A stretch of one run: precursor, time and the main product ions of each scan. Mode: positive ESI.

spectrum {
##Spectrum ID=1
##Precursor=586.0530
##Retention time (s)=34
#m/z,Relative intensity
558.017,100
586.046,19
475.995,18
559.021,16
289.949,9
393.970,9
455.988,8
496.010,7
413.984,6
477.000,6
125.991,5
349.982,5
288.986,5
}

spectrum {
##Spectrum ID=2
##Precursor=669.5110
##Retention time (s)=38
#m/z,Relative intensity
622.029,100
602.017,18
623.031,16
540.002,11
624.016,8
393.961,6
415.974,5
455.983,5
641.002,5
520.003,4
558.013,4
477.987,4
332.934,4
}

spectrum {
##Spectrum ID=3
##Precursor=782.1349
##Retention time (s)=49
#m/z,Relative intensity
144.081,100
622.029,18
161.106,11
145.083,9
}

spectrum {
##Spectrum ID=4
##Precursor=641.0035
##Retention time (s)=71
#m/z,Relative intensity
602.020,100
603.018,22
582.009,19
617.960,12
538.026,9
541.997,8
518.005,8
289.997,8
622.030,7
637.960,7
186.962,7
455.983,6
540.999,6
331.958,6
601.950,6
540.003,6
562.022,6
203.034,5
371.974,5
}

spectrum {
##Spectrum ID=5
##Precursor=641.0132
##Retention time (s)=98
#m/z,Relative intensity
602.021,100
582.016,14
603.027,12
540.009,11
499.991,9
517.999,8
222.108,6
637.970,6
562.009,6
455.989,5
601.922,5
619.961,5
538.002,5
339.233,5
519.012,5
617.950,4
211.146,4
245.903,4
311.954,4
}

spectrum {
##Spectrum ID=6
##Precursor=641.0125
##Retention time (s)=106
#m/z,Relative intensity
602.023,100
222.115,37
639.346,20
603.028,18
293.187,18
540.005,15
219.151,14
517.999,11
582.025,11
637.970,10
538.020,9
291.167,9
455.982,8
223.114,8
150.096,7
294.203,7
621.326,7
439.289,6
191.149,5
542.003,5
619.973,5
440.269,5
439.257,5
562.022,5
641.013,4
165.113,4
224.116,4
}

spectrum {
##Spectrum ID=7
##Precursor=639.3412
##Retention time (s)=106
#m/z,Relative intensity
602.023,100
222.111,39
219.148,24
639.344,20
293.189,19
603.032,11
540.017,11
518.012,8
294.187,7
582.009,7
439.282,6
621.336,5
622.316,5
603.319,5
220.151,5
440.253,5
520.001,5
223.117,4
562.012,4
270.006,4
}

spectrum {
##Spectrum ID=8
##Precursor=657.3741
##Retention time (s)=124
#m/z,Relative intensity
602.013,100
208.973,70
257.076,62
355.191,59
475.985,55
}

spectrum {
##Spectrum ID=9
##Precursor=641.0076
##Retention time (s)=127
#m/z,Relative intensity
602.023,100
603.025,15
582.017,13
641.002,9
637.978,9
518.020,7
455.987,6
110.071,5
479.984,5
542.001,5
562.026,5
604.035,4
222.107,4
599.963,4
}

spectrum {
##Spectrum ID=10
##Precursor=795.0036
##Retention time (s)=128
#m/z,Relative intensity
263.139,100
110.073,42
310.139,26
155.083,17
711.917,16
464.213,14
792.340,14
492.221,13
311.143,12
264.144,12
213.084,11
415.207,11
350.148,10
443.206,9
655.293,9
705.331,8
382.177,8
209.102,8
372.162,7
400.201,7
444.210,7
729.940,7
235.117,7
793.341,7
422.203,7
563.260,6
709.938,6
283.140,6
}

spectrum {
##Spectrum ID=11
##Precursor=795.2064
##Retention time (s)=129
#m/z,Relative intensity
263.138,100
110.071,50
310.139,16
264.142,15
311.133,13
492.220,11
155.081,10
464.217,10
711.920,8
209.103,8
443.200,8
400.200,8
213.086,8
792.337,8
382.177,8
729.920,8
655.283,7
527.739,7
350.146,7
528.240,7
421.185,6
283.140,6
577.788,6
381.213,6
301.128,6
634.300,6
422.192,6
280.139,5
}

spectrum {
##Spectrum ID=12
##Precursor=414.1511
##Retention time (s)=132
#m/z,Relative intensity
221.106,100
222.112,19
247.123,18
366.181,13
269.082,5
339.215,4
335.164,4
337.201,4
}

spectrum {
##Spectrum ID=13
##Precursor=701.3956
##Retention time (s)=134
#m/z,Relative intensity
701.396,100
644.012,12
622.028,10
680.990,5
}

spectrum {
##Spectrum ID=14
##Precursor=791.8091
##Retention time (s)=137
#m/z,Relative intensity
263.138,100
110.071,38
311.137,23
527.744,15
310.139,12
264.142,12
464.213,11
528.249,9
283.138,9
492.225,9
350.143,8
400.193,8
155.083,8
655.284,8
209.104,7
577.282,7
421.188,7
372.166,6
656.287,6
443.204,6
577.782,6
382.178,5
528.747,5
238.155,5
578.287,5
367.160,5
616.301,5
634.299,5
}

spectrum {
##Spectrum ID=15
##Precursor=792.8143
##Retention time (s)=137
#m/z,Relative intensity
263.138,100
110.072,49
264.142,18
310.139,15
527.742,15
311.136,15
577.275,14
443.201,12
213.085,11
492.219,11
421.185,10
155.082,10
528.243,10
350.146,10
464.217,10
655.282,10
577.780,9
615.797,8
421.698,8
283.139,7
372.168,7
634.293,7
705.328,6
322.150,6
209.105,6
382.181,6
127.087,6
415.212,6
}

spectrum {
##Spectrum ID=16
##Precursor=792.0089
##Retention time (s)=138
#m/z,Relative intensity
263.139,100
110.072,35
310.138,15
264.141,13
527.738,12
464.218,12
155.083,10
311.138,9
577.278,9
283.141,8
655.284,8
372.169,8
350.145,6
415.208,6
492.220,6
443.208,6
213.085,5
400.199,5
421.181,5
209.102,5
382.181,4
780.083,4
577.778,4
265.147,4
705.336,4
235.120,4
528.243,4
301.130,4
}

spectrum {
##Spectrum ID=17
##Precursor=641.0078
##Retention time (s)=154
#m/z,Relative intensity
602.021,100
582.018,14
603.021,13
455.983,12
518.008,12
540.007,8
562.000,7
637.973,7
339.222,5
247.005,5
316.938,4
583.016,4
436.015,4
321.211,4
}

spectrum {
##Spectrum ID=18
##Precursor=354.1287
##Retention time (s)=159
#m/z,Relative intensity
210.037,100
253.080,84
221.106,58
354.132,24
279.094,21
211.038,19
254.080,17
222.113,11
247.125,9
255.074,8
280.100,8
248.137,8
209.023,7
236.016,6
270.933,6
223.116,6
212.031,6
183.021,6
227.068,5
202.106,5
146.074,5
170.114,5
94.033,5
221.060,5
122.991,5
336.237,5
}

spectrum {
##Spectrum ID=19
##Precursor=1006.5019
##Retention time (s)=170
#m/z,Relative intensity
263.139,100
1006.496,48
395.229,47
367.232,36
110.074,26
808.876,24
155.085,23
400.203,20
310.140,17
809.397,17
810.377,14
563.287,14
368.234,14
264.147,12
792.353,12
396.235,12
492.228,12
418.213,11
678.294,11
549.303,11
875.430,10
382.188,9
409.200,9
465.224,9
775.362,9
446.197,9
252.132,8
367.186,8
}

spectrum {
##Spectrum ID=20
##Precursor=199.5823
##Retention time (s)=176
#m/z,Relative intensity
139.051,100
113.105,78
183.026,78
184.029,53
166.076,47
165.069,45
179.072,38
178.061,35
140.055,33
187.024,31
128.951,30
186.014,28
}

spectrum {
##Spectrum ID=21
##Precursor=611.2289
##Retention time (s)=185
#m/z,Relative intensity
449.171,100
450.171,27
291.108,20
263.116,15
611.221,6
264.124,6
468.237,5
451.171,5
}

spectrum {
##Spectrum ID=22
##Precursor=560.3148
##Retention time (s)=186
#m/z,Relative intensity
560.310,100
558.378,79
133.087,16
177.115,14
233.065,6
396.321,5
309.187,5
557.797,5
321.019,4
137.055,4
221.134,4
98.100,4
89.063,4
347.172,4
129.102,4
393.213,4
243.133,4
157.021,4
331.171,4
293.142,3
322.103,3
361.899,3
}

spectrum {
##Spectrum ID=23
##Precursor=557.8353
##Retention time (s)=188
#m/z,Relative intensity
133.087,100
177.110,93
295.146,44
131.075,42
221.137,35
120.082,27
313.199,27
180.100,26
437.239,25
389.063,24
239.152,24
374.153,24
307.141,23
283.173,23
331.172,23
89.035,22
111.046,22
280.130,22
108.093,20
183.109,20
237.124,20
}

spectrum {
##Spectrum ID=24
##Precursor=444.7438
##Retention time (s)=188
#m/z,Relative intensity
398.343,100
399.343,36
396.320,14
400.353,11
339.217,7
157.085,5
254.203,5
163.140,5
398.236,5
95.086,5
399.127,4
136.071,4
292.111,4
}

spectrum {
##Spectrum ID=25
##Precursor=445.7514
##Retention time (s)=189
#m/z,Relative intensity
398.341,100
445.748,67
399.345,39
98.097,8
400.346,8
430.329,5
}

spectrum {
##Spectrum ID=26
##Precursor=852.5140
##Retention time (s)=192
#m/z,Relative intensity
852.508,100
850.493,18
}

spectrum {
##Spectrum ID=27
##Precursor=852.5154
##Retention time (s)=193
#m/z,Relative intensity
852.509,100
850.493,6
}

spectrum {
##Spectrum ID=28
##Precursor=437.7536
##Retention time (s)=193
#m/z,Relative intensity
398.341,100
437.749,39
399.347,33
339.213,19
213.063,13
202.107,10
321.221,10
98.095,9
132.961,9
147.083,9
174.072,9
137.061,9
}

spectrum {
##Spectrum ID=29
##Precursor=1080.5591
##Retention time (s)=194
#m/z,Relative intensity
852.509,100
853.512,45
854.513,12
}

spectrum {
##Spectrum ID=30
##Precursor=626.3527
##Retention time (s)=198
#m/z,Relative intensity
626.349,100
623.032,92
624.033,35
541.008,10
133.086,6
468.248,5
622.026,5
623.840,5
559.019,4
478.990,4
540.003,4
}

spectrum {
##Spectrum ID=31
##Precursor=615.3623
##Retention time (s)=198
#m/z,Relative intensity
133.086,100
177.112,58
221.140,21
89.061,19
144.077,14
283.171,11
375.201,10
463.253,10
175.098,8
523.281,7
102.071,7
287.141,7
393.209,7
178.115,7
435.213,6
284.182,6
334.163,5
480.244,5
239.149,5
437.228,5
595.335,5
600.227,5
134.090,4
558.024,4
419.220,4
87.044,4
349.179,4
}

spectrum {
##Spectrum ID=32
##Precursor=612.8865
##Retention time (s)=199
#m/z,Relative intensity
133.086,100
177.114,44
89.059,23
221.138,12
134.090,12
463.247,10
144.079,9
131.070,9
283.172,8
347.165,8
147.041,7
188.104,7
80.058,6
110.073,6
309.194,6
558.013,6
178.115,5
479.256,5
173.059,5
595.340,5
349.175,5
331.175,5
219.122,5
124.123,5
611.298,4
335.170,4
166.083,4
324.081,4
}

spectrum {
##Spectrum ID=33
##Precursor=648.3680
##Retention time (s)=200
#m/z,Relative intensity
648.362,100
133.086,9
177.110,7
645.354,7
283.180,3
645.870,3
221.141,3
178.117,3
222.097,2
309.189,2
161.061,2
166.088,2
350.170,2
463.251,2
89.058,2
450.801,2
551.294,2
83.087,2
614.344,2
224.992,2
435.204,1
479.237,1
}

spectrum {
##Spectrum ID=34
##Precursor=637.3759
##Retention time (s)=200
#m/z,Relative intensity
177.113,100
133.086,98
89.062,36
221.137,25
602.017,16
283.174,14
507.277,13
243.122,11
287.141,9
131.071,9
595.335,8
622.019,8
391.192,7
481.262,7
419.231,7
178.114,7
523.253,7
525.288,6
265.164,6
435.216,6
144.075,6
569.311,6
611.350,6
222.143,5
233.112,5
}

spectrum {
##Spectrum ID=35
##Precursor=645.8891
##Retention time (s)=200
#m/z,Relative intensity
177.113,100
133.086,95
144.077,40
644.012,39
221.138,35
166.091,32
283.179,27
89.061,25
419.227,16
567.297,14
481.257,14
210.116,13
196.085,13
131.067,12
463.261,12
188.102,12
199.089,11
309.187,11
232.130,11
331.152,11
178.111,11
218.095,10
265.164,10
}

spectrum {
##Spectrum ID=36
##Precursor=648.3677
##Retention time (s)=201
#m/z,Relative intensity
648.362,100
133.087,5
177.110,4
645.856,3
645.359,2
646.368,2
144.077,1
166.089,1
646.858,1
221.138,1
89.061,1
210.115,1
232.129,1
188.101,1
87.050,1
178.114,1
243.120,1
551.311,1
622.015,1
277.103,1
287.146,1
174.076,1
375.197,1
}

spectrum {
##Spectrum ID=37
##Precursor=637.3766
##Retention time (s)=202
#m/z,Relative intensity
133.085,100
177.113,64
221.138,32
89.059,18
602.030,18
134.090,16
283.175,15
144.079,10
309.192,8
131.070,8
331.178,6
567.297,6
175.100,6
199.092,6
178.118,6
349.184,5
287.148,5
437.227,5
244.127,5
126.094,5
481.258,5
243.122,4
613.329,4
622.017,4
}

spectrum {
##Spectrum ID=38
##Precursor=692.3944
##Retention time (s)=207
#m/z,Relative intensity
692.389,100
133.086,5
689.384,3
144.078,3
177.110,3
689.882,3
166.091,1
602.024,1
690.377,1
221.138,1
540.003,1
188.105,1
690.883,1
283.173,1
134.087,1
210.113,1
657.373,1
89.060,1
622.027,1
199.093,1
}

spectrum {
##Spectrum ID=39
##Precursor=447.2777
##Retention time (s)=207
#m/z,Relative intensity
430.331,100
431.334,29
128.071,15
133.085,11
273.222,8
89.059,7
432.333,5
161.131,5
255.211,4
}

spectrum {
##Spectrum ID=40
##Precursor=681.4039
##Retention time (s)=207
#m/z,Relative intensity
133.086,100
177.114,83
221.139,26
89.061,25
134.089,16
131.071,11
144.074,8
479.239,8
178.115,8
199.092,8
309.184,7
463.245,7
657.378,7
283.178,7
87.043,7
287.150,6
347.167,6
175.098,6
265.167,6
655.333,5
481.267,5
188.107,5
331.171,5
611.306,5
393.209,5
303.141,4
507.292,4
145.079,4
}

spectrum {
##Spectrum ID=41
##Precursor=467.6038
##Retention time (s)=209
#m/z,Relative intensity
177.112,100
133.086,98
437.235,61
89.061,52
349.186,37
393.208,35
207.056,29
147.045,29
251.079,26
222.113,23
218.096,21
305.158,20
293.188,17
221.140,17
375.195,16
277.094,15
391.188,15
365.151,13
463.250,13
117.092,12
233.071,12
287.155,12
199.092,11
223.118,11
321.131,11
435.213,11
243.124,11
}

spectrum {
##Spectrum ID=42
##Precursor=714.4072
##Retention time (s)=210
#m/z,Relative intensity
714.402,100
177.112,6
133.086,4
144.079,3
711.391,3
711.897,2
188.104,2
166.090,2
712.389,2
210.116,2
89.061,1
251.090,1
221.137,1
287.144,1
232.130,1
393.212,1
712.900,1
611.327,1
701.398,1
265.169,1
331.173,1
283.176,1
}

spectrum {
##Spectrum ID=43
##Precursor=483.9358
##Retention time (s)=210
#m/z,Relative intensity
277.095,100
482.255,66
233.070,64
133.085,59
251.080,59
207.053,42
177.113,39
481.926,37
321.121,29
196.084,27
138.033,27
240.113,26
262.128,24
218.099,21
177.055,21
222.109,18
144.080,17
303.106,16
163.032,16
199.089,16
221.142,15
89.058,15
365.145,15
131.070,14
}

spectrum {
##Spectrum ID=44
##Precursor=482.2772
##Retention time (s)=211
#m/z,Relative intensity
177.112,100
133.085,100
89.061,45
393.210,26
251.081,25
349.184,23
437.234,22
221.137,21
233.070,19
305.158,18
331.175,16
177.059,15
124.080,15
102.069,14
145.027,13
277.096,12
174.074,12
207.056,12
222.112,12
435.225,11
463.251,11
347.169,11
243.123,10
375.198,10
138.034,10
}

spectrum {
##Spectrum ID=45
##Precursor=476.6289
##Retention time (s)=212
#m/z,Relative intensity
133.086,100
89.060,38
177.111,32
102.068,16
87.045,14
283.173,7
159.101,6
134.089,6
221.131,6
339.221,5
239.148,4
265.161,4
152.065,4
}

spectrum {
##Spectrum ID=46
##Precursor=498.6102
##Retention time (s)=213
#m/z,Relative intensity
498.608,100
496.935,60
496.602,54
133.086,43
177.112,36
251.083,35
277.096,26
233.068,24
207.053,18
144.078,14
163.027,13
321.118,11
240.110,11
221.141,11
189.043,10
481.262,9
218.100,9
419.228,9
409.176,9
166.091,9
196.085,8
89.061,8
188.102,8
}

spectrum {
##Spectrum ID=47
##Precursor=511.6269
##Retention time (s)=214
#m/z,Relative intensity
133.086,100
177.111,70
233.069,58
277.097,46
144.078,41
251.081,39
166.092,35
207.055,35
89.061,31
496.604,27
188.103,26
196.086,22
221.136,22
262.125,20
218.098,19
189.043,19
147.039,18
321.124,17
}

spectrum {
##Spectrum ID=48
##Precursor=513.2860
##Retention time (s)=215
#m/z,Relative intensity
513.281,100
511.610,53
511.278,42
177.113,31
133.087,25
251.080,17
277.097,14
207.054,12
233.070,11
144.078,8
218.099,7
188.102,7
321.121,7
166.091,6
89.062,6
160.048,6
221.137,5
199.094,5
178.116,5
262.126,5
138.036,5
}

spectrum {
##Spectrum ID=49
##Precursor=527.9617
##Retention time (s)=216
#m/z,Relative intensity
527.957,100
525.952,34
526.285,33
133.086,11
177.113,10
144.078,6
277.096,5
188.104,5
233.071,5
251.081,5
166.089,4
221.140,4
207.054,4
321.122,4
89.061,3
511.612,3
218.101,3
199.095,2
525.287,2
}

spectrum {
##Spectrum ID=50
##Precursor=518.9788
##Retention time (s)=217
#m/z,Relative intensity
133.086,100
177.113,84
221.137,31
144.078,28
89.061,21
174.071,18
481.260,14
188.104,14
277.094,13
437.234,12
479.243,12
393.211,12
435.223,11
196.088,11
463.250,9
251.080,9
210.118,8
287.145,8
349.179,8
152.061,8
131.067,8
166.090,8
199.092,7
218.099,7
139.051,7
375.200,7
}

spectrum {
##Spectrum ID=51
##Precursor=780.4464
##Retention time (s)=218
#m/z,Relative intensity
780.441,100
133.087,9
177.113,8
144.078,4
777.934,4
188.102,3
777.428,3
778.438,3
89.062,3
221.139,2
166.092,2
283.175,2
175.098,2
232.129,2
419.223,1
87.046,1
655.359,1
210.118,1
523.277,1
391.192,1
145.083,1
331.171,1
657.376,1
320.182,1
178.115,1
287.145,1
}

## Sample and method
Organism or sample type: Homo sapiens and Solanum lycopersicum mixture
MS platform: maXis
Preparation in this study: Extraction in 70/30 MeOH/water, Oasis HLB SPE, resuspension with amitriptyline internal standard. UHPLC on Kinetex C18 or C18 polar columns, Maxis II qTOF, positive mode, triplicate injections.
Serum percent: 50
Extract: 70/30 methanol/water, SPE Oasis HLB
Material: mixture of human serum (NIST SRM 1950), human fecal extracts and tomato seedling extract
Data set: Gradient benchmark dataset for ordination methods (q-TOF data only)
